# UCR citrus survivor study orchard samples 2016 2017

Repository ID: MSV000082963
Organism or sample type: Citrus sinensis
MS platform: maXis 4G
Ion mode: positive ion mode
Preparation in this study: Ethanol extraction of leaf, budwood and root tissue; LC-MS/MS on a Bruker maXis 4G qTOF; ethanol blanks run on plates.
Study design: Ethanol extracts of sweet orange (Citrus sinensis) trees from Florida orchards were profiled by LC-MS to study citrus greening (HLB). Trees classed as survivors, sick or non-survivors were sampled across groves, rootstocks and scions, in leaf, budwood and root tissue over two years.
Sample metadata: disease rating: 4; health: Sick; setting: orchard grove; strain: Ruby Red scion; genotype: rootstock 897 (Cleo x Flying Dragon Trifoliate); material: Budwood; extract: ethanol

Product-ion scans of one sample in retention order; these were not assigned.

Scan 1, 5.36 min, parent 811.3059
[
- 427.132 [9.05]
- 426.141 [29.57]
- 425.137 [100.00]
- 409.162 [12.30]
- 248.046 [2.00]
]

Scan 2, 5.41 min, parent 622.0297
[
- 622.031 [100.00]
- 598.738 [5.42]
- 558.042 [7.02]
- 555.943 [3.94]
- 540.008 [12.68]
- 477.993 [5.05]
- 476.000 [4.56]
- 384.916 [3.94]
- 373.965 [4.80]
- 289.946 [6.28]
]

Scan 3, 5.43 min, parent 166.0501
[
- 166.048 [100.00]
- 162.003 [22.88]
- 149.067 [12.11]
- 143.999 [26.46]
- 141.984 [13.45]
- 124.083 [25.56]
- 121.032 [13.90]
- 120.983 [12.56]
- 84.960 [58.30]
- 83.060 [11.21]
]

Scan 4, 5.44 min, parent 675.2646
[
- 675.268 [100.00]
- 647.256 [12.50]
- 631.254 [15.38]
- 630.224 [26.68]
- 629.221 [67.29]
- 597.210 [19.47]
- 556.192 [42.07]
- 532.205 [13.46]
- 524.171 [15.15]
- 497.180 [26.44]
]

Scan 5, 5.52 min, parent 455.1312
[
- 455.135 [100.00]
- 441.117 [4.85]
- 440.105 [10.59]
- 425.077 [20.29]
- 406.356 [7.72]
- 395.910 [5.21]
- 393.152 [4.49]
- 387.083 [6.64]
- 288.913 [5.92]
- 95.086 [5.21]
]

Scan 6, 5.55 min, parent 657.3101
[
- 657.309 [100.00]
- 453.213 [8.81]
- 413.183 [13.10]
- 401.146 [2.71]
- 267.112 [2.54]
- 246.140 [2.71]
- 245.136 [5.19]
- 227.086 [3.11]
- 187.097 [2.88]
- 169.086 [5.03]
]

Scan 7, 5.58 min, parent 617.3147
[
- 617.308 [100.00]
- 506.706 [17.59]
- 373.184 [16.08]
- 269.943 [18.09]
- 245.937 [20.10]
- 245.143 [33.15]
- 227.123 [32.67]
- 187.097 [65.33]
- 169.085 [44.21]
- 129.056 [26.12]
]

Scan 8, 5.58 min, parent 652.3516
[
- 617.320 [35.62]
- 554.878 [12.95]
- 431.224 [21.95]
- 373.177 [42.80]
- 337.108 [60.45]
- 245.139 [100.00]
- 227.124 [13.31]
- 187.095 [12.59]
- 169.084 [18.70]
- 101.058 [12.95]
]

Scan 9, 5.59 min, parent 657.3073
[
- 657.309 [100.00]
- 654.351 [1.89]
- 592.784 [2.37]
- 453.203 [4.36]
- 414.183 [2.21]
- 413.181 [19.13]
- 246.145 [2.26]
- 245.138 [8.36]
- 187.096 [2.94]
- 169.086 [3.26]
]

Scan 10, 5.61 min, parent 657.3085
[
- 657.310 [100.00]
- 453.207 [13.31]
- 414.188 [5.38]
- 413.178 [10.96]
- 349.939 [2.17]
- 246.144 [3.03]
- 245.137 [2.66]
- 245.102 [3.09]
- 227.088 [8.29]
- 169.047 [3.71]
]

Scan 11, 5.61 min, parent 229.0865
[
- 229.088 [100.00]
- 213.055 [8.25]
- 198.136 [6.00]
- 186.954 [10.25]
- 186.077 [8.50]
- 175.035 [9.75]
- 171.043 [12.74]
- 160.049 [7.25]
- 160.008 [6.50]
- 131.046 [6.50]
]

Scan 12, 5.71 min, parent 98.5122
[
- 98.514 [100.00]
- 96.506 [18.02]
- 96.010 [39.62]
]

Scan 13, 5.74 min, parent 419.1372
[
- 417.217 [100.00]
- 409.239 [32.40]
- 404.107 [51.84]
- 390.028 [33.33]
- 389.086 [64.81]
- 361.092 [37.05]
- 346.064 [40.75]
- 331.046 [37.05]
- 328.056 [41.68]
- 282.140 [33.33]
]

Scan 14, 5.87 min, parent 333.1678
[
- 331.209 [9.56]
- 315.169 [8.58]
- 306.926 [9.07]
- 297.148 [9.80]
- 213.054 [10.30]
- 163.040 [83.35]
- 153.124 [10.54]
- 150.062 [11.27]
- 149.059 [100.00]
- 119.064 [11.77]
]

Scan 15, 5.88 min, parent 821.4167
[
- 821.427 [100.00]
- 693.945 [15.61]
- 462.280 [13.43]
- 394.275 [10.96]
- 377.262 [11.78]
- 369.235 [12.05]
- 335.257 [26.03]
- 145.049 [11.23]
- 127.041 [21.09]
- 85.030 [21.09]
]

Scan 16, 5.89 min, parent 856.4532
[
- 777.707 [17.58]
- 516.349 [18.36]
- 497.311 [18.36]
- 354.279 [30.47]
- 353.266 [100.00]
- 335.259 [55.86]
- 325.117 [35.94]
- 261.220 [39.84]
- 163.058 [21.88]
- 131.083 [15.62]
]

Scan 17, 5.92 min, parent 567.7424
[
- 567.740 [100.00]
- 534.762 [11.41]
- 521.216 [20.09]
- 474.705 [15.53]
- 432.186 [16.44]
- 376.155 [15.06]
- 357.235 [12.78]
- 337.106 [14.16]
- 145.017 [11.87]
- 122.989 [15.98]
]

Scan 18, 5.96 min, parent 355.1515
[
- 355.149 [59.67]
- 353.132 [44.95]
- 336.149 [16.38]
- 322.101 [16.38]
- 321.111 [100.00]
- 314.267 [17.22]
- 287.108 [11.77]
- 224.909 [10.93]
- 184.014 [13.44]
- 160.083 [10.93]
]

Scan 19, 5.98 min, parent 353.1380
[
- 353.134 [61.47]
- 335.284 [7.57]
- 335.124 [12.70]
- 328.030 [5.79]
- 322.113 [28.05]
- 321.110 [100.00]
- 295.095 [8.91]
- 185.018 [10.25]
- 158.929 [6.01]
- 156.866 [5.57]
]

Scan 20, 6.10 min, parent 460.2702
[
- 460.269 [42.43]
- 417.221 [6.29]
- 416.210 [6.76]
- 415.214 [83.59]
- 281.139 [23.56]
- 135.082 [32.47]
- 133.065 [7.29]
- 129.057 [8.14]
- 120.088 [10.97]
- 119.086 [100.00]
]

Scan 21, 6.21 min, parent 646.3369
[
- 337.138 [100.00]
- 335.124 [33.11]
- 332.185 [17.61]
- 315.157 [14.94]
- 297.145 [42.16]
- 255.108 [9.43]
- 213.056 [7.83]
- 163.038 [41.11]
- 153.126 [13.53]
- 135.118 [11.03]
]

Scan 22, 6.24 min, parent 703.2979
[
- 703.301 [100.00]
- 701.363 [26.39]
- 700.360 [82.52]
- 699.354 [58.69]
- 659.267 [9.58]
- 658.259 [16.47]
- 657.259 [20.08]
- 538.307 [14.12]
- 537.303 [9.16]
- 497.186 [13.84]
]

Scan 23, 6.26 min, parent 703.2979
[
- 703.301 [100.00]
- 701.353 [15.04]
- 700.363 [69.14]
- 699.354 [26.61]
- 685.299 [12.60]
- 657.243 [12.60]
- 498.186 [11.82]
- 497.180 [21.46]
- 389.121 [14.53]
- 371.115 [16.97]
]

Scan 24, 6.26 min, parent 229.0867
[
- 229.089 [100.00]
- 215.035 [10.70]
- 204.962 [9.96]
- 186.961 [18.82]
- 175.041 [15.50]
- 172.054 [11.07]
- 163.030 [11.07]
- 161.060 [12.18]
- 141.058 [14.76]
- 128.943 [11.07]
]

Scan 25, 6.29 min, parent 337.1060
[
- 337.104 [100.00]
- 335.171 [10.48]
- 335.124 [13.04]
- 312.913 [7.08]
- 310.153 [6.52]
- 283.203 [7.08]
- 276.968 [7.93]
- 254.096 [7.08]
- 243.217 [6.52]
- 145.069 [10.20]
]

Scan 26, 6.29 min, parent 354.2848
[
- 354.288 [29.96]
- 352.167 [12.34]
- 322.153 [12.78]
- 306.920 [11.01]
- 185.122 [11.01]
- 175.130 [20.70]
- 143.076 [12.78]
- 134.933 [16.30]
- 103.076 [100.00]
- 87.022 [17.63]
]

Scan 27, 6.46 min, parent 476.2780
[
- 476.283 [100.00]
- 458.268 [17.15]
- 433.177 [12.98]
- 336.266 [16.74]
- 335.255 [76.56]
- 305.259 [11.30]
- 261.221 [14.65]
- 216.070 [10.46]
- 132.984 [14.65]
- 99.083 [13.39]
]

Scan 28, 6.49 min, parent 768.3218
[
- 768.326 [38.99]
- 765.525 [10.03]
- 563.155 [10.93]
- 504.142 [9.50]
- 420.143 [21.59]
- 419.134 [81.79]
- 389.085 [24.65]
- 241.069 [8.87]
- 153.128 [100.00]
- 135.115 [20.61]
]

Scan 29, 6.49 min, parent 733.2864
[
- 638.255 [12.59]
- 535.169 [11.46]
- 420.135 [47.63]
- 419.135 [100.00]
- 404.109 [16.63]
- 401.127 [12.59]
- 389.086 [50.34]
- 361.095 [16.17]
- 165.054 [12.36]
- 135.116 [32.81]
]

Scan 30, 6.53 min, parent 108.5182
[
- 105.014 [49.17]
- 103.990 [29.52]
- 98.015 [54.10]
- 95.012 [45.90]
- 87.005 [100.00]
- 77.998 [80.32]
]

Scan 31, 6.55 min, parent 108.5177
[
- 96.007 [33.74]
- 95.013 [36.13]
- 87.005 [100.00]
]

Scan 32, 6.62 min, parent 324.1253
[
- 324.125 [100.00]
- 305.136 [8.92]
- 294.076 [43.77]
- 292.093 [12.98]
- 292.061 [6.76]
- 276.003 [7.30]
- 251.058 [13.78]
- 238.093 [10.54]
- 168.093 [7.57]
- 120.043 [7.30]
]

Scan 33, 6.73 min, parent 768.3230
[
- 768.325 [27.73]
- 420.141 [17.05]
- 419.134 [44.17]
- 402.125 [19.26]
- 401.121 [100.00]
- 389.085 [16.08]
- 241.079 [8.71]
- 165.059 [10.31]
- 153.127 [90.82]
- 135.116 [35.96]
]

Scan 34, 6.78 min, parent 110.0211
[
- 110.018 [9.41]
- 100.016 [20.21]
- 99.012 [7.67]
- 96.010 [36.60]
- 87.005 [100.00]
]

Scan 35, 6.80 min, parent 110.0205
[
- 110.020 [18.01]
- 108.008 [15.33]
- 99.016 [60.64]
- 98.014 [38.67]
- 96.009 [100.00]
- 87.006 [54.00]
- 82.998 [24.00]
]

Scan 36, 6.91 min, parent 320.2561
[
- 320.258 [100.00]
- 318.240 [15.73]
- 318.061 [7.12]
- 282.060 [8.61]
- 280.823 [12.73]
- 278.986 [10.49]
- 275.041 [13.85]
- 157.065 [7.49]
- 84.959 [11.99]
- 81.033 [12.36]
]

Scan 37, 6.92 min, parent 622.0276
[
- 622.025 [100.00]
- 558.018 [5.83]
- 540.012 [12.73]
- 405.834 [5.06]
- 393.980 [6.44]
- 333.953 [6.13]
- 331.950 [7.36]
- 269.944 [8.89]
- 247.935 [12.57]
- 245.938 [8.13]
]

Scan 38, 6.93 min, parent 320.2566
[
- 320.260 [100.00]
- 318.241 [6.81]
- 263.107 [7.12]
- 260.946 [9.91]
- 257.992 [7.74]
- 236.936 [8.98]
- 234.945 [6.81]
- 216.953 [6.50]
- 200.929 [7.74]
- 109.100 [7.74]
]

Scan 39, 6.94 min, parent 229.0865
[
- 229.088 [100.00]
- 219.092 [8.29]
- 211.071 [7.29]
- 201.054 [6.28]
- 186.945 [6.28]
- 175.042 [17.09]
- 163.941 [7.04]
- 156.092 [6.28]
- 145.922 [6.28]
- 131.079 [6.28]
]

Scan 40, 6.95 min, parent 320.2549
[
- 320.258 [100.00]
- 318.234 [7.60]
- 271.002 [11.03]
- 260.932 [6.84]
- 237.983 [4.94]
- 165.127 [11.03]
- 151.090 [9.89]
]

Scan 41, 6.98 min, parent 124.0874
[
- 124.087 [100.00]
- 84.956 [11.97]
]

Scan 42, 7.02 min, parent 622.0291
[
- 622.029 [100.00]
- 558.026 [4.54]
- 540.010 [10.60]
- 539.844 [3.12]
- 519.432 [3.69]
- 476.003 [5.58]
- 393.969 [3.03]
- 337.099 [3.78]
- 332.941 [2.93]
- 210.924 [3.69]
]

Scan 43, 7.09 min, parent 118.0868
[
- 118.086 [100.00]
- 103.997 [6.67]
]

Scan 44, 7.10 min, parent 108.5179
[
- 105.002 [46.14]
- 97.000 [75.00]
- 96.008 [34.62]
- 87.006 [100.00]
- 86.004 [25.00]
]

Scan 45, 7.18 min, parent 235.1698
[
- 235.167 [100.00]
- 229.071 [4.43]
- 222.937 [10.13]
- 212.953 [8.23]
- 193.091 [7.28]
- 179.143 [6.01]
- 179.110 [27.22]
- 177.993 [8.54]
- 152.090 [9.49]
]

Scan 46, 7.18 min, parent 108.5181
[
- 99.952 [5.02]
- 99.354 [3.67]
- 98.870 [3.09]
- 98.591 [3.28]
- 98.512 [100.00]
- 97.624 [2.12]
- 97.516 [7.34]
- 96.514 [10.42]
- 87.002 [15.64]
]

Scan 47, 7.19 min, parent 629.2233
[
- 629.228 [82.67]
- 597.194 [15.45]
- 573.228 [11.92]
- 571.197 [23.65]
- 570.207 [36.50]
- 569.205 [100.00]
- 544.193 [10.61]
- 542.230 [13.96]
- 541.207 [29.05]
- 467.166 [11.36]
]

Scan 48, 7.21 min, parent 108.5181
[
- 96.009 [100.00]
- 95.012 [19.71]
- 88.024 [25.34]
- 87.004 [82.37]
- 86.006 [33.11]
- 79.053 [8.45]
]

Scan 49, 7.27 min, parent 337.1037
[
- 337.107 [100.00]
- 335.116 [6.52]
- 331.210 [7.61]
- 315.957 [7.61]
- 315.875 [8.42]
- 308.880 [7.61]
- 287.204 [7.07]
- 221.153 [6.52]
- 218.081 [8.42]
- 98.986 [7.07]
]

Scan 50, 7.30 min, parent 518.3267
[
- 515.815 [20.45]
- 515.310 [30.95]
- 485.712 [15.48]
- 460.252 [29.29]
- 459.251 [100.00]
- 421.232 [15.48]
- 328.960 [18.24]
- 180.963 [13.82]
- 146.984 [22.11]
- 104.108 [71.86]
]

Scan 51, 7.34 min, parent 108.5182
[
- 106.522 [8.01]
- 98.611 [4.15]
- 98.513 [100.00]
- 96.011 [17.80]
- 87.003 [16.92]
]

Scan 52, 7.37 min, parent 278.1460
[
- 278.147 [100.00]
- 254.939 [5.80]
- 248.127 [9.27]
- 172.004 [6.12]
- 165.129 [5.80]
- 156.038 [39.23]
- 156.019 [5.80]
- 131.003 [7.78]
- 123.118 [5.46]
- 83.088 [5.63]
]

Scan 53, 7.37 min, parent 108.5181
[
- 105.015 [48.39]
- 99.022 [35.47]
- 98.014 [27.95]
- 96.011 [24.73]
- 88.005 [35.47]
- 87.003 [100.00]
]

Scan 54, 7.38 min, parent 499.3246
[
- 499.326 [100.00]
- 497.351 [33.20]
- 496.344 [28.56]
- 459.178 [13.90]
- 338.209 [11.97]
- 313.275 [28.56]
- 263.236 [37.84]
- 184.072 [15.83]
- 121.107 [12.35]
- 85.029 [14.67]
]

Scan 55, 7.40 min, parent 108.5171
[
- 105.011 [33.33]
- 98.873 [29.76]
- 98.011 [23.80]
- 96.009 [97.61]
- 87.005 [100.00]
- 79.016 [45.24]
]

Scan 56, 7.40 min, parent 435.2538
[
- 370.033 [17.90]
- 338.274 [32.91]
- 337.273 [100.00]
- 331.225 [10.22]
- 263.245 [16.61]
- 137.131 [10.54]
- 123.117 [12.14]
- 123.085 [10.54]
- 98.982 [13.42]
- 96.095 [11.50]
]

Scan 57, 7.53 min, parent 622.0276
[
- 622.029 [100.00]
- 558.022 [12.52]
- 540.013 [9.19]
- 455.975 [6.34]
- 393.981 [6.82]
- 372.093 [5.70]
- 353.930 [4.75]
- 292.933 [5.23]
- 285.950 [4.91]
- 245.933 [7.76]
]

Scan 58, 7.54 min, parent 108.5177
[
- 98.014 [18.88]
- 96.011 [100.00]
- 87.003 [48.24]
]

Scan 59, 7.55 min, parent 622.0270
[
- 622.029 [100.00]
- 558.017 [6.00]
- 540.002 [10.91]
- 476.000 [4.92]
- 413.974 [5.04]
- 351.206 [5.04]
- 329.958 [5.28]
- 289.950 [4.32]
- 267.912 [4.20]
- 125.993 [4.20]
]

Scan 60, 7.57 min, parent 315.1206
[
- 313.075 [14.77]
- 266.127 [16.88]
- 255.170 [11.40]
- 245.119 [10.13]
- 214.864 [10.97]
- 170.926 [10.97]
- 156.003 [10.55]
- 150.060 [10.55]
- 149.059 [100.00]
- 121.098 [9.70]
]

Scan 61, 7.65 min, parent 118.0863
[
- 118.085 [100.00]
- 96.516 [14.04]
]

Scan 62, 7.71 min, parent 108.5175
[
- 97.027 [18.75]
- 96.009 [100.00]
- 90.878 [25.68]
- 87.005 [93.75]
- 85.989 [12.50]
- 85.008 [20.84]
]

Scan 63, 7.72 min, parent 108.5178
[
- 98.975 [21.31]
- 98.009 [22.95]
- 96.012 [60.64]
- 87.005 [100.00]
]

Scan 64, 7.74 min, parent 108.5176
[
- 105.015 [7.97]
- 98.512 [100.00]
- 97.514 [18.29]
- 96.010 [42.77]
- 95.511 [7.37]
- 89.507 [9.74]
- 87.004 [72.56]
]

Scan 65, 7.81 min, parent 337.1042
[
- 337.106 [100.00]
- 332.164 [4.57]
- 305.209 [3.23]
- 237.048 [3.68]
- 211.108 [3.57]
- 187.008 [3.23]
- 177.956 [3.57]
- 113.134 [12.49]
- 113.120 [5.35]
- 98.985 [31.32]
]

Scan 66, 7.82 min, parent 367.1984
[
- 367.199 [100.00]
- 343.053 [11.34]
- 332.048 [8.59]
- 329.124 [10.65]
- 248.914 [7.56]
- 212.109 [7.56]
- 180.960 [7.90]
- 164.875 [7.21]
- 124.936 [36.08]
- 98.985 [19.93]
]

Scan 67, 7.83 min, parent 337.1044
[
- 337.103 [100.00]
- 335.224 [8.40]
- 303.830 [6.23]
- 276.923 [7.04]
- 258.986 [6.23]
- 255.795 [8.40]
- 226.846 [8.67]
- 169.027 [9.22]
- 168.946 [5.96]
- 98.985 [13.28]
]

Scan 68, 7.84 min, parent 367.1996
[
- 367.198 [100.00]
- 365.144 [10.47]
- 346.890 [16.19]
- 291.017 [10.47]
- 255.058 [20.95]
- 159.001 [11.90]
- 156.051 [12.38]
- 130.854 [10.00]
- 124.937 [19.52]
- 98.983 [11.90]
]

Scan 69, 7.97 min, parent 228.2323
[
- 228.233 [100.00]
- 213.056 [8.42]
- 204.970 [6.21]
- 199.057 [5.81]
- 175.049 [5.61]
- 158.965 [7.82]
- 129.052 [6.21]
- 109.103 [6.41]
- 103.095 [5.01]
- 88.078 [7.62]
]

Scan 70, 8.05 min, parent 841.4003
[
- 695.348 [9.72]
- 677.334 [10.11]
- 405.264 [10.31]
- 387.250 [14.87]
- 369.246 [8.61]
- 315.085 [10.57]
- 274.078 [9.33]
- 273.078 [100.00]
- 195.028 [12.85]
- 153.018 [19.57]
]

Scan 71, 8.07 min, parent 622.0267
[
- 622.031 [100.00]
- 539.998 [8.81]
- 475.997 [11.90]
- 413.987 [9.25]
- 285.956 [8.81]
- 278.056 [7.71]
- 277.097 [7.27]
- 262.997 [7.27]
- 204.896 [7.05]
- 140.068 [6.83]
]

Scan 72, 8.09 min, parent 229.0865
[
- 229.089 [100.00]
- 213.058 [19.03]
- 204.969 [12.39]
- 187.078 [11.94]
- 186.072 [11.94]
- 176.046 [11.94]
- 175.037 [23.01]
- 163.952 [16.37]
- 159.080 [11.94]
- 114.970 [12.83]
]

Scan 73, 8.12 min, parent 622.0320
[
- 622.031 [100.00]
- 619.409 [5.92]
- 608.186 [3.58]
- 607.274 [3.58]
- 540.003 [14.53]
- 393.967 [6.70]
- 245.933 [5.59]
- 243.941 [8.38]
- 242.101 [3.69]
- 187.154 [3.69]
]

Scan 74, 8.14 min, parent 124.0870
[
- 124.086 [100.00]
- 112.041 [3.68]
]

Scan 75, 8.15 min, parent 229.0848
[
- 204.986 [100.00]
- 204.969 [91.90]
- 200.956 [67.56]
- 195.000 [81.07]
- 187.002 [83.81]
- 166.091 [100.00]
- 155.084 [67.56]
- 147.041 [67.56]
- 145.931 [70.29]
- 81.072 [64.88]
]

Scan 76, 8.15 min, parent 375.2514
[
- 375.253 [100.00]
- 339.188 [9.92]
- 282.024 [9.12]
- 269.138 [9.92]
- 244.129 [9.52]
- 221.932 [13.89]
- 161.945 [12.70]
- 158.926 [9.12]
- 149.009 [9.12]
- 138.984 [13.89]
]

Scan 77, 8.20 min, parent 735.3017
[
- 732.537 [10.43]
- 699.292 [11.96]
- 671.293 [11.27]
- 420.137 [26.71]
- 419.133 [100.00]
- 404.111 [10.71]
- 402.133 [9.46]
- 389.088 [59.67]
- 363.146 [9.74]
- 299.165 [11.68]
]

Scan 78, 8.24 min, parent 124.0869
[
- 124.088 [100.00]
- 124.020 [3.20]
- 123.966 [6.63]
- 123.094 [20.83]
]

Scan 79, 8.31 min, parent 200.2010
[
- 200.199 [100.00]
- 176.975 [12.63]
- 159.969 [10.53]
- 158.983 [7.37]
- 150.977 [9.12]
- 146.959 [7.02]
- 117.957 [7.02]
- 117.944 [5.97]
- 83.085 [3.86]
]

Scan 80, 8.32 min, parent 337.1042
[
- 337.107 [100.00]
- 329.923 [5.31]
- 312.903 [6.70]
- 290.938 [5.77]
- 276.993 [6.70]
- 276.220 [5.54]
- 270.860 [4.62]
- 257.062 [8.31]
- 237.008 [6.01]
- 98.985 [4.85]
]

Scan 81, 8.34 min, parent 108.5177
[
- 105.017 [15.97]
- 99.016 [25.68]
- 98.011 [18.05]
- 96.007 [72.90]
- 87.004 [100.00]
- 77.998 [21.53]
]

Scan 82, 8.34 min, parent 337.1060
[
- 337.104 [100.00]
- 334.903 [7.83]
- 318.893 [7.23]
- 293.141 [9.03]
- 287.950 [7.23]
- 276.886 [6.63]
- 194.920 [6.32]
- 174.026 [6.32]
- 167.012 [8.13]
- 135.002 [6.93]
]

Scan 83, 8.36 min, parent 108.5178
[
- 105.012 [21.06]
- 97.951 [14.28]
- 96.006 [57.13]
- 90.902 [14.28]
- 87.004 [100.00]
- 78.000 [27.08]
]

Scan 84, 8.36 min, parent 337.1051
[
- 337.106 [100.00]
- 317.868 [6.06]
- 310.214 [10.00]
- 308.953 [7.57]
- 287.207 [6.37]
- 276.238 [5.76]
- 273.934 [8.18]
- 253.908 [6.06]
- 179.069 [7.57]
- 99.987 [6.06]
]

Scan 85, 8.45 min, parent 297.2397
[
- 297.242 [100.00]
- 261.216 [11.65]
- 254.246 [10.68]
- 251.920 [9.71]
- 241.082 [11.65]
- 231.100 [9.71]
- 226.959 [10.19]
- 163.040 [28.15]
- 117.958 [11.16]
- 95.091 [13.59]
]

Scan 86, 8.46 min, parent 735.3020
[
- 450.237 [8.67]
- 449.236 [15.49]
- 420.138 [25.32]
- 419.135 [90.62]
- 402.127 [25.20]
- 401.125 [100.00]
- 389.082 [11.33]
- 371.074 [7.10]
- 287.072 [7.78]
- 241.070 [10.78]
]

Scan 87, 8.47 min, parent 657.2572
[
- 657.261 [100.00]
- 599.233 [27.91]
- 598.240 [61.13]
- 597.230 [98.83]
- 570.229 [16.47]
- 569.242 [28.49]
- 469.191 [16.17]
- 468.174 [13.79]
- 442.198 [10.53]
- 441.188 [14.10]
]

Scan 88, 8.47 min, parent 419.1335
[
- 419.131 [100.00]
- 404.107 [8.87]
- 389.090 [25.81]
- 361.088 [8.60]
- 346.067 [12.10]
- 343.081 [8.06]
- 343.019 [8.60]
- 328.042 [9.95]
- 229.037 [9.95]
- 165.052 [8.60]
]

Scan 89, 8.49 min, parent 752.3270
[
- 420.141 [16.05]
- 419.139 [35.55]
- 402.130 [20.98]
- 401.127 [100.00]
- 389.099 [10.86]
- 371.078 [17.77]
- 328.057 [12.10]
- 309.068 [11.60]
- 297.911 [10.62]
- 241.064 [14.56]
]

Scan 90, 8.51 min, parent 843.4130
[
- 697.350 [19.47]
- 679.353 [15.45]
- 425.289 [13.92]
- 407.281 [31.05]
- 389.271 [12.67]
- 315.089 [14.22]
- 274.082 [23.03]
- 273.074 [100.00]
- 153.020 [42.97]
- 147.066 [13.45]
]

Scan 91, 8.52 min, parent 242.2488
[
- 242.250 [100.00]
- 236.978 [4.93]
- 229.081 [4.93]
- 221.914 [5.40]
- 219.193 [4.69]
- 215.069 [4.46]
- 202.908 [6.57]
- 200.859 [5.16]
- 102.970 [5.63]
- 89.060 [6.81]
]

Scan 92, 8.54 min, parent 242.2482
[
- 242.250 [100.00]
- 226.112 [5.10]
- 205.134 [3.26]
- 201.985 [3.97]
- 179.147 [3.26]
- 172.974 [3.26]
- 166.901 [3.12]
- 114.093 [4.25]
- 102.089 [8.22]
- 86.059 [2.83]
]

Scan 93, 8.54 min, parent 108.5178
[
- 98.014 [26.10]
- 97.007 [94.19]
- 96.010 [82.62]
- 90.949 [43.48]
- 87.007 [100.00]
]

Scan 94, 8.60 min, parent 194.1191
[
- 194.118 [100.00]
- 185.012 [22.28]
- 170.966 [12.79]
- 161.028 [7.11]
- 161.006 [10.42]
- 151.100 [10.42]
- 150.080 [9.95]
- 135.043 [18.01]
]

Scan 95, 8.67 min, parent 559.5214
[
- 365.240 [16.11]
- 337.219 [16.11]
- 322.249 [18.01]
- 281.266 [28.91]
- 280.265 [95.75]
- 264.251 [20.85]
- 263.236 [100.00]
- 245.215 [20.37]
- 149.129 [19.91]
- 137.131 [30.81]
]

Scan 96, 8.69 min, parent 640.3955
[
- 560.348 [4.51]
- 520.248 [6.76]
- 379.143 [7.41]
- 368.175 [4.19]
- 361.142 [11.43]
- 360.848 [5.64]
- 346.814 [4.51]
- 305.254 [4.67]
- 303.249 [11.27]
- 302.244 [100.00]
]

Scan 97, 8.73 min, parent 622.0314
[
- 622.026 [100.00]
- 620.445 [9.22]
- 619.442 [11.38]
- 551.253 [5.04]
- 540.001 [5.47]
- 483.265 [5.19]
- 350.918 [5.04]
- 302.247 [8.22]
- 269.937 [8.22]
- 267.944 [5.19]
]

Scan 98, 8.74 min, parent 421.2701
[
- 421.269 [40.58]
- 405.230 [15.16]
- 374.253 [14.76]
- 364.213 [13.94]
- 336.175 [14.34]
- 184.054 [13.11]
- 183.044 [100.00]
- 155.011 [74.17]
- 154.987 [15.98]
- 140.068 [27.88]
]

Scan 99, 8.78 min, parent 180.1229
[
- 180.121 [16.09]
- 178.123 [100.00]
- 178.097 [22.38]
- 171.028 [17.48]
- 169.113 [57.32]
- 162.140 [20.98]
- 153.090 [18.18]
- 141.017 [9.79]
- 140.964 [15.38]
- 138.095 [16.78]
]

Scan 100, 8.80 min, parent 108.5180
[
- 96.010 [100.00]
- 90.949 [17.69]
- 87.007 [91.55]
- 86.007 [24.61]
]
